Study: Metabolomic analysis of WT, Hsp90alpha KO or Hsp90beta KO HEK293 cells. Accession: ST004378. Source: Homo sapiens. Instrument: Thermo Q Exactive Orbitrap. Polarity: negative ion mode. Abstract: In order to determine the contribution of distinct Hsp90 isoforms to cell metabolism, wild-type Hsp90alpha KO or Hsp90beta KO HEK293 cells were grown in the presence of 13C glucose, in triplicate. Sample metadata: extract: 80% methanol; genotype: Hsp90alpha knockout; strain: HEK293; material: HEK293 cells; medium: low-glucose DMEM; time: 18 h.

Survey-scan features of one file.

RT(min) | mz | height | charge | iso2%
14.45 | 283.979 | 6.7e4 | - | -
14.45 | 273.002 | 6.7e4 | - | -
14.45 | 488.015 | 6.6e4 | - | -
14.45 | 153.019 | 5.2e4 | - | -
14.45 | 159.114 | 5.2e4 | - | -
14.45 | 583.943 | 4.8e4 | - | -
14.45 | 310.985 | 4.6e4 | - | -
14.45 | 128.018 | 4.5e4 | - | -
14.45 | 968.959 | 4.4e4 | - | -
14.45 | 568.966 | 4.1e4 | - | -
14.47 | 254.470 | 4.6e5 | 2 | -
14.47 | 196.932 | 2.6e5 | - | -
14.47 | 196.885 | 1.3e5 | - | -
14.47 | 282.976 | 1.0e5 | - | -
14.47 | 253.467 | 9.4e4 | - | -
14.47 | 498.963 | 5.3e4 | - | -
14.47 | 211.134 | 5.2e4 | - | -
14.47 | 178.963 | 5.1e4 | - | -
14.47 | 153.056 | 3.9e4 | - | -
14.47 | 254.949 | 3.8e4 | - | -
14.49 | 407.008 | 2.6e5 | - | -
14.49 | 569.971 | 2.3e5 | - | -
14.49 | 610.096 | 1.5e5 | - | -
14.49 | 389.105 | 1.4e5 | - | -
14.49 | 252.966 | 1.1e5 | - | -
14.49 | 615.112 | 1.1e5 | - | -
14.49 | 370.969 | 9.9e4 | - | -
14.49 | 256.236 | 8.8e4 | - | -
14.49 | 130.061 | 8.5e4 | - | -
14.49 | 303.459 | 8.2e4 | - | -
14.49 | 372.985 | 4.6e4 | - | -
14.49 | 195.932 | 4.6e4 | - | -
14.49 | 119.031 | 4.5e4 | - | -
14.49 | 969.962 | 4.5e4 | - | -
14.49 | 609.089 | 3.4e4 | - | -
14.51 | 241.980 | 1.2e5 | - | -
14.51 | 496.454 | 9.1e4 | 2 | -
14.51 | 493.946 | 7.6e4 | 1 | -
14.51 | 252.960 | 6.7e4 | - | -
14.51 | 504.443 | 6.7e4 | - | -
14.51 | 243.987 | 6.0e4 | - | -
14.51 | 202.987 | 5.6e4 | - | -
14.51 | 501.935 | 4.0e4 | - | -
14.51 | 553.431 | 3.6e4 | - | -
14.51 | 604.925 | 3.3e4 | - | -
14.53 | 509.960 | 2.5e5 | - | -
14.53 | 341.033 | 1.2e5 | - | -
14.53 | 158.925 | 8.5e4 | - | -
14.53 | 174.937 | 6.4e4 | - | -
14.53 | 344.029 | 5.4e4 | - | -
14.53 | 497.456 | 4.4e4 | - | -
14.53 | 121.368 | 4.3e4 | - | -
14.53 | 379.005 | 3.6e4 | - | -
14.56 | 358.979 | 1.4e5 | - | -
14.56 | 602.921 | 1.3e5 | - | -
14.56 | 506.950 | 9.7e4 | 1 | -
14.56 | 292.474 | 7.5e4 | - | -
14.56 | 91.031 | 5.0e4 | - | -
14.56 | 353.004 | 4.2e4 | - | -
14.56 | 120.743 | 3.7e4 | - | -
14.56 | 254.904 | 3.7e4 | - | -
14.56 | 152.083 | 3.3e4 | - | -
14.58 | 504.944 | 3.0e5 | - | -
14.58 | 352.959 | 1.4e5 | - | -
14.58 | 313.995 | 1.3e5 | - | -
14.58 | 185.118 | 8.0e4 | - | -
14.58 | 508.956 | 4.0e4 | - | -
14.60 | 261.011 | 1.8e5 | - | -
14.60 | 138.971 | 1.4e5 | - | -
14.60 | 607.938 | 1.1e5 | - | -
14.60 | 331.000 | 6.1e4 | - | -
14.60 | 294.982 | 4.4e4 | - | -
14.62 | 254.991 | 1.6e5 | - | -
14.62 | 200.986 | 7.5e4 | - | -
14.62 | 71.995 | 4.6e4 | - | -
14.64 | 161.036 | 6.5e4 | - | -
14.64 | 282.484 | 6.2e4 | 2 | -
14.64 | 308.978 | 4.6e4 | - | -
14.64 | 131.046 | 4.3e4 | - | -
14.66 | 407.027 | 3.1e5 | - | -
14.66 | 503.960 | 1.4e5 | - | -
14.66 | 362.012 | 6.2e4 | - | -
14.66 | 584.973 | 4.9e4 | - | -
14.66 | 289.469 | 4.6e4 | - | -
14.66 | 149.036 | 3.8e4 | - | -
14.68 | 288.987 | 4.3e5 | 1 | 26
14.68 | 281.480 | 3.3e5 | 2 | -
14.68 | 485.990 | 1.0e5 | - | -
14.68 | 242.993 | 7.4e4 | - | -
14.68 | 563.970 | 7.0e4 | - | -
14.68 | 488.999 | 5.5e4 | - | -
14.68 | 508.976 | 5.4e4 | - | -
14.68 | 405.020 | 4.7e4 | - | -
14.68 | 211.061 | 3.7e4 | - | -
14.70 | 240.485 | 1.6e5 | - | -
14.70 | 283.989 | 1.3e5 | 2 | -
14.70 | 579.956 | 1.2e5 | - | -
14.70 | 275.017 | 9.0e4 | - | -
14.70 | 251.470 | 6.1e4 | - | -
14.70 | 429.146 | 3.8e4 | - | -
14.70 | 355.315 | 3.3e4 | - | -
14.72 | 155.002 | 4.0e5 | - | -
14.72 | 295.984 | 1.3e5 | - | -
14.72 | 601.939 | 6.8e4 | - | -
14.72 | 165.067 | 5.6e4 | - | -
14.72 | 139.017 | 4.8e4 | - | -
14.72 | 231.006 | 4.5e4 | - | -
14.72 | 100.040 | 4.2e4 | - | -
14.74 | 484.987 | 2.2e5 | - | -
14.74 | 191.027 | 1.8e5 | - | -
14.74 | 290.968 | 8.1e4 | - | -
14.74 | 190.952 | 5.3e4 | - | -
14.74 | 292.975 | 5.1e4 | - | -
14.74 | 154.034 | 3.3e4 | - | -
14.76 | 372.047 | 8.7e4 | - | -
14.76 | 290.945 | 6.5e4 | - | -
14.76 | 328.081 | 5.4e4 | - | -
14.76 | 189.045 | 5.1e4 | - | -
14.76 | 282.479 | 4.1e4 | - | -
14.76 | 239.067 | 3.9e4 | - | -
14.79 | 273.010 | 2.3e5 | 1 | 16
14.79 | 196.036 | 2.1e5 | - | -
14.79 | 112.012 | 2.1e5 | - | -
14.79 | 113.016 | 1.7e5 | - | -
14.79 | 168.999 | 7.2e4 | - | -
14.79 | 148.044 | 6.2e4 | - | -
14.79 | 288.997 | 6.2e4 | - | -
14.79 | 184.955 | 5.3e4 | - | -
14.79 | 154.026 | 4.9e4 | - | -
14.79 | 173.046 | 4.1e4 | - | -
14.79 | 380.023 | 3.9e4 | - | -
14.81 | 213.002 | 2.2e5 | - | -
14.81 | 405.029 | 1.8e5 | 1 | 21
14.81 | 406.992 | 9.7e4 | - | -
14.81 | 442.987 | 8.9e4 | - | -
14.81 | 310.968 | 7.4e4 | - | -
14.81 | 273.023 | 6.7e4 | - | -
14.81 | 342.516 | 6.1e4 | - | -
14.81 | 691.034 | 5.8e4 | - | -
14.81 | 220.887 | 4.6e4 | - | -
14.81 | 149.061 | 3.6e4 | - | -
14.81 | 408.999 | 3.5e4 | - | -
14.83 | 191.012 | 4.3e5 | - | -
14.83 | 191.032 | 1.0e5 | - | -
14.83 | 154.051 | 7.9e4 | - | -
14.83 | 191.000 | 6.1e4 | - | -
14.83 | 172.001 | 6.0e4 | - | -
14.83 | 537.036 | 4.8e4 | - | -
14.83 | 828.007 | 4.5e4 | - | -
14.83 | 91.031 | 4.5e4 | - | -
14.83 | 108.418 | 3.6e4 | - | -
14.83 | 140.024 | 3.3e4 | - | -
14.85 | 559.021 | 8.5e4 | - | -
14.85 | 88.012 | 6.1e4 | - | -
14.85 | 194.057 | 3.4e4 | - | -
14.85 | 154.999 | 3.2e4 | - | -
14.87 | 344.005 | 2.8e5 | - | -
14.87 | 347.013 | 1.0e5 | - | -
14.87 | 157.014 | 4.3e4 | - | -
14.87 | 264.160 | 3.8e4 | - | -
14.87 | 247.032 | 3.5e4 | - | -
14.89 | 190.015 | 1.1e5 | - | -
14.89 | 130.061 | 9.2e4 | - | -
14.89 | 408.956 | 7.7e4 | - | -
14.89 | 436.967 | 5.7e4 | - | -
14.89 | 232.988 | 4.7e4 | - | -
14.89 | 430.938 | 3.2e4 | - | -
14.91 | 118.051 | 4.6e5 | - | -
14.91 | 85.030 | 1.8e5 | - | -
14.91 | 295.005 | 5.8e4 | - | -
14.91 | 138.056 | 4.9e4 | - | -
14.91 | 163.015 | 4.8e4 | - | -
14.91 | 312.955 | 4.6e4 | - | -
14.91 | 685.013 | 3.5e4 | - | -
14.91 | 177.092 | 3.4e4 | - | -
14.91 | 134.036 | 3.3e4 | - | -
14.93 | 130.023 | 2.6e5 | - | -
14.93 | 310.978 | 2.2e5 | 1 | 29
14.93 | 131.026 | 9.6e4 | - | -
14.93 | 485.199 | 8.8e4 | - | -
14.93 | 139.017 | 5.7e4 | - | -
14.93 | 168.043 | 5.2e4 | - | -
14.93 | 86.033 | 4.2e4 | - | -
14.93 | 181.062 | 4.0e4 | - | -
14.93 | 248.978 | 4.0e4 | - | -
14.93 | 254.959 | 3.5e4 | - | -
14.93 | 178.026 | 3.5e4 | - | -
14.93 | 189.041 | 3.4e4 | - | -
14.93 | 448.065 | 3.4e4 | - | -
14.93 | 713.016 | 3.3e4 | - | -
14.96 | 360.971 | 5.8e4 | - | -
14.96 | 363.981 | 5.5e4 | - | -
14.98 | 386.043 | 4.4e4 | - | -
14.98 | 368.999 | 4.2e4 | - | -
14.98 | 111.045 | 3.4e4 | - | -
15.00 | 366.991 | 2.4e5 | - | -
15.00 | 304.061 | 5.5e4 | - | -
15.04 | 188.057 | 4.5e4 | - | -
15.04 | 458.948 | 4.3e4 | - | -
15.06 | 332.961 | 7.1e4 | - | -
